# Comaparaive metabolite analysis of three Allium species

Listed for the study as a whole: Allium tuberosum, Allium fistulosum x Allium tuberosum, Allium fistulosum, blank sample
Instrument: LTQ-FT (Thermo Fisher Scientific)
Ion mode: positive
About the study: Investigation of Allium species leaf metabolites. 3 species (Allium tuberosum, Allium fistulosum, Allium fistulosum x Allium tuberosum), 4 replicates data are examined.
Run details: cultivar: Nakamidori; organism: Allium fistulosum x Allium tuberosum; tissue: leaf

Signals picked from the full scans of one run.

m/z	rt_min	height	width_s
983.690	35.51	2.8e4	16
961.920	35.51	2.7e4	24
1215.337	35.51	2.7e4	19
359.742	35.51	2.1e4	20
359.748	35.51	2.0e4	29
972.104	35.55	7.8e4	20
242.074	35.55	5.2e4	14
283.100	35.55	3.4e4	55
972.282	35.55	2.2e4	20
1215.087	35.55	2.0e4	26
961.519	35.55	2.0e4	16
1214.878	35.58	6.4e4	21
608.072	35.58	5.7e4	74
972.882	35.58	3.2e4	20
540.604	35.58	1.4e4	16
1495.719	35.61	2.6e4	30
390.116	35.61	2.4e4	18
465.127	35.64	2.2e4	98
242.074	35.67	5.1e4	14
714.551	35.67	2.1e4	62
224.013	35.67	1.9e4	30
935.333	35.70	3.1e4	38
315.089	35.70	3.1e4	28
558.920	35.70	3.1e4	22
142.098	35.70	2.8e4	16
609.310	35.70	2.3e4	91
327.057	35.73	4.5e4	14
961.794	35.73	3.1e4	28
818.413	35.75	2.1e4	50
303.123	35.79	5.6e4	9
911.397	35.79	3.6e4	9
359.746	35.85	2.4e4	14
309.047	35.88	6.3e4	27
409.031	35.91	1.5e4	10
380.077	35.95	1.8e4	18
317.090	35.98	6.7e4	119
558.920	35.98	3.0e4	18
554.176	35.98	2.8e4	50
539.624	35.98	1.7e4	12
315.096	36.01	5.0e4	16
578.311	36.01	2.2e4	48
540.947	36.05	7.3e4	48
359.750	36.05	2.6e4	14
568.428	36.05	2.5e4	18
470.357	36.05	1.7e4	44
558.585	36.08	3.1e4	27
682.090	36.08	2.5e4	24
409.031	36.08	2.1e4	10
775.536	36.08	2.1e4	39
962.546	36.11	4.6e4	33
551.425	36.11	2.6e4	50
389.116	36.11	2.0e4	60
778.538	36.11	1.8e4	49
1017.527	36.15	6.7e4	10
810.935	36.15	3.4e4	16
611.168	36.15	2.0e4	55
540.604	36.15	2.0e4	28
464.135	36.15	1.9e4	26
539.618	36.15	1.7e4	10
223.064	36.15	1.4e4	24
227.983	36.18	1.8e4	34
1118.723	36.22	6.0e4	63
610.305	36.22	1.7e4	99
694.401	36.25	7.2e4	10
386.664	36.25	4.1e4	8
677.387	36.25	3.0e4	8
543.235	36.25	1.6e4	10
659.364	36.28	6.1e4	10
469.354	36.28	4.6e4	64
366.150	36.28	4.4e4	10
962.797	36.28	3.7e4	22
555.761	36.28	1.8e4	12
1048.571	36.32	5.3e4	10
723.432	36.32	4.6e4	10
869.490	36.32	4.1e4	8
1131.469	36.32	4.0e4	12
315.097	36.35	4.8e4	10
617.229	36.35	4.3e4	10
1132.739	36.35	2.3e4	41
378.029	36.35	2.1e4	21
464.130	36.39	3.4e4	84
419.191	36.39	1.5e4	16
249.206	36.42	4.8e4	45
628.195	36.42	3.1e4	50
811.386	36.42	1.6e4	16
224.012	36.48	7.0e4	21
558.920	36.48	2.6e4	11
325.042	36.48	2.2e4	8
625.276	36.48	1.5e4	19
617.420	36.51	6.7e4	16
962.043	36.51	5.8e4	14
559.215	36.51	4.2e4	12
382.029	36.51	2.4e4	60
308.001	36.51	2.3e4	192
380.037	36.51	1.8e4	52
254.089	36.54	9.9e4	5
541.281	36.54	2.6e4	16
578.811	36.54	1.8e4	8
198.185	36.54	1.8e4	7
758.569	36.57	2.6e4	44
